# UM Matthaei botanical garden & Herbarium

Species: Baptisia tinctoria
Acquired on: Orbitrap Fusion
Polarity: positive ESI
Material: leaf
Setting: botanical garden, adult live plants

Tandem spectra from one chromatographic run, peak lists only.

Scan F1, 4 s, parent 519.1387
peak,m/z,intensidade
1,73.0474,715
2,91.0579,1335
3,149.0450,1116
4,167.0554,3200
5,239.0942,898
6,281.0496,1070
7,299.0614,9999
8,344.9762,1949
9,359.0287,1165
10,415.0365,1391

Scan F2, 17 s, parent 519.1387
peak,m/z,intensidade
1,73.0474,787
2,91.0579,1686
3,149.0446,1205
4,167.0556,3676
5,239.0946,1124
6,281.0504,1000
7,299.0616,9999
8,344.9762,2284
9,359.0283,1218
10,415.0370,1809

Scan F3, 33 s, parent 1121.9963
peak,m/z,intensidade
1,334.6814,2278
2,442.1064,487
3,566.7100,608
4,746.2042,1028
5,882.2589,544
6,889.9722,654
7,1121.9957,9999

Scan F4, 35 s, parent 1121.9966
peak,m/z,intensidade
1,180.8513,638
2,229.2035,541
3,334.6571,1016
4,334.7021,1754
5,746.3350,865
6,1003.6600,679
7,1121.9957,9999

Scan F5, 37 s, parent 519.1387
peak,m/z,intensidade
1,91.0579,1704
2,149.0453,1050
3,167.0555,3076
4,223.0631,682
5,239.0959,823
6,281.0507,1032
7,299.0615,9999
8,344.9765,1835
9,359.0279,824
10,415.0354,1410

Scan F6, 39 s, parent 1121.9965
peak,m/z,intensidade
1,88.8965,504
2,89.9982,493
3,134.9458,699
4,190.2221,567
5,334.6754,1741
6,407.1998,597
7,746.3089,1449
8,935.2123,594
9,1070.1815,684
10,1121.9966,9999

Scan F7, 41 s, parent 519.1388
peak,m/z,intensidade
1,73.0475,691
2,91.0579,1766
3,149.0447,1028
4,167.0556,3647
5,239.0951,800
6,281.0500,1035
7,299.0616,9999
8,344.9760,2219
9,359.0277,954
10,415.0370,1434

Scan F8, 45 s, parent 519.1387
peak,m/z,intensidade
1,73.0475,759
2,91.0578,1791
3,149.0448,1224
4,167.0556,3330
5,239.0946,1018
6,281.0505,1036
7,299.0615,9999
8,344.9762,1986
9,359.0275,934
10,415.0354,1626

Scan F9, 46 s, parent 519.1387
peak,m/z,intensidade
1,91.0577,1897
2,149.0450,1412
3,167.0553,3496
4,239.0952,1177
5,281.0517,1010
6,299.0616,9999
7,334.7180,848
8,344.9764,2270
9,359.0284,1328
10,415.0366,1648

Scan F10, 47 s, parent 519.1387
peak,m/z,intensidade
1,73.0474,814
2,91.0579,1791
3,149.0450,1267
4,167.0553,3340
5,239.0944,929
6,281.0517,1180
7,299.0616,9999
8,344.9758,2104
9,359.0292,1226
10,415.0360,1621

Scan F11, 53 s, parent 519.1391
peak,m/z,intensidade
1,91.0577,1401
2,149.0450,994
3,167.0554,3823
4,239.0941,1022
5,281.0505,1183
6,299.0613,9999
7,334.7269,1119
8,344.9774,1849
9,359.0287,1033
10,415.0365,1241

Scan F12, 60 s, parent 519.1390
peak,m/z,intensidade
1,91.0580,1666
2,149.0449,1060
3,167.0554,3723
4,239.0951,885
5,281.0520,1089
6,299.0614,9999
7,334.7495,840
8,344.9756,1744
9,359.0282,961
10,415.0350,1439

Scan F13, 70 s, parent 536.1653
peak,m/z,intensidade
1,91.0578,933
2,149.0448,830
3,167.0557,2656
4,281.0503,1183
5,299.0616,9999
6,334.7639,651
7,344.9768,1269
8,359.0281,1169
9,415.0367,1963
10,503.1049,712

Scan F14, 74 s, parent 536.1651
peak,m/z,intensidade
1,91.0578,962
2,149.0449,732
3,167.0550,2597
4,239.0948,767
5,281.0515,1088
6,299.0614,9999
7,334.7866,873
8,344.9752,1361
9,359.0292,1158
10,415.0355,2563

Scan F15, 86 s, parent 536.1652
peak,m/z,intensidade
1,149.0450,900
2,167.0552,2481
3,223.0636,826
4,239.0951,906
5,281.0511,1119
6,299.0614,9999
7,334.8165,1269
8,344.9772,1662
9,359.0274,1084
10,415.0345,1889

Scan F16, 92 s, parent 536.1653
peak,m/z,intensidade
1,91.0577,850
2,167.0556,3054
3,239.0957,816
4,281.0521,1038
5,299.0619,9999
6,334.8174,1161
7,344.9763,1606
8,359.0282,1119
9,415.0352,2396
10,503.1085,925

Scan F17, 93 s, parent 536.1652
peak,m/z,intensidade
1,149.0452,850
2,167.0559,2666
3,223.0636,846
4,239.0958,875
5,281.0518,1122
6,299.0615,9999
7,334.8127,953
8,344.9766,978
9,359.0284,859
10,415.0380,2132

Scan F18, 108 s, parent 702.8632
peak,m/z,intensidade
1,90.9771,747
2,158.9641,1651
3,226.9514,9999
4,294.9392,585
5,362.9259,1987
6,430.9125,508

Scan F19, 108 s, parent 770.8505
peak,m/z,intensidade
1,90.9771,685
2,158.9643,1036
3,226.9514,9999
4,294.9394,560
5,362.9262,2903
6,430.9143,1267

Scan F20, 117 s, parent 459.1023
peak,m/z,intensidade
1,170.9966,1827
2,174.9916,1128
3,189.0070,1478
4,237.0283,1160
5,265.0230,9999
6,283.0335,2629
7,293.0544,3464
8,311.0649,4929
9,323.0645,1416
10,353.0751,1954

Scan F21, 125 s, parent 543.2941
peak,m/z,intensidade
1,68.8836,447
2,283.1417,9999
3,334.7876,1313
4,334.8237,1031

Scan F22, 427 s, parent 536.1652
peak,m/z,intensidade
1,149.0446,961
2,167.0556,2861
3,239.0949,972
4,281.0516,1269
5,299.0616,9999
6,334.6942,1192
7,344.9759,875
8,359.0280,1191
9,415.0359,2431
10,503.1065,823

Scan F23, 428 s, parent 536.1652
peak,m/z,intensidade
1,91.0579,751
2,167.0554,2658
3,239.0947,938
4,281.0512,1025
5,299.0612,9999
6,334.6837,1207
7,344.9760,1549
8,359.0271,1493
9,415.0363,2106
10,503.1090,764

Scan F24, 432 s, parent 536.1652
peak,m/z,intensidade
1,91.0578,665
2,149.0447,1203
3,167.0554,2710
4,239.0949,1006
5,281.0519,1100
6,299.0615,9999
7,334.6761,954
8,344.9758,1250
9,359.0278,984
10,415.0367,2459

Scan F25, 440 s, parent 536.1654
peak,m/z,intensidade
1,91.0578,899
2,149.0447,1024
3,167.0553,3274
4,223.0642,757
5,281.0518,1080
6,299.0617,9999
7,334.6625,991
8,344.9750,1193
9,415.0358,2541
10,503.1036,898

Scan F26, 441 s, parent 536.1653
peak,m/z,intensidade
1,167.0553,2639
2,223.0633,641
3,239.0940,1072
4,281.0511,1243
5,299.0615,9999
6,334.6817,681
7,344.9775,1263
8,359.0287,787
9,415.0366,1986
10,503.1053,913

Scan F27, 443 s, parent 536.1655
peak,m/z,intensidade
1,149.0452,639
2,167.0555,2949
3,239.0955,663
4,281.0516,1191
5,299.0616,9999
6,334.6600,701
7,344.9776,1061
8,359.0289,1053
9,415.0354,2213
10,503.1076,688

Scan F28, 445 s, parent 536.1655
peak,m/z,intensidade
1,149.0450,799
2,167.0551,2749
3,223.0638,953
4,239.0952,997
5,281.0508,1305
6,299.0615,9999
7,334.6573,999
8,344.9775,1111
9,359.0275,1086
10,415.0361,1666

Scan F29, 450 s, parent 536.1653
peak,m/z,intensidade
1,91.0579,1001
2,149.0450,771
3,167.0555,2739
4,239.0943,831
5,281.0522,1124
6,299.0614,9999
7,334.6708,1158
8,344.9767,1115
9,359.0272,830
10,415.0374,2556

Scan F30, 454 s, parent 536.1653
peak,m/z,intensidade
1,91.0578,1073
2,149.0449,729
3,167.0557,3222
4,239.0953,943
5,281.0515,1154
6,299.0615,9999
7,334.6711,1106
8,344.9764,1071
9,359.0282,1155
10,415.0353,2685

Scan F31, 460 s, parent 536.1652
peak,m/z,intensidade
1,91.0577,853
2,149.0452,797
3,167.0553,3195
4,223.0637,820
5,239.0947,926
6,281.0511,1248
7,299.0614,9999
8,344.9760,996
9,359.0281,1262
10,415.0344,2301

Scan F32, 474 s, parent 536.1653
peak,m/z,intensidade
1,149.0451,980
2,167.0555,2199
3,239.0946,956
4,281.0515,1030
5,299.0614,9999
6,334.7217,929
7,344.9751,1171
8,359.0293,1120
9,415.0372,1775
10,503.1024,723

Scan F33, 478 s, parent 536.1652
peak,m/z,intensidade
1,91.0578,1093
2,149.0451,989
3,167.0557,3198
4,239.0947,1000
5,281.0520,1091
6,299.0614,9999
7,334.7664,861
8,344.9749,1428
9,359.0292,1637
10,415.0359,2561
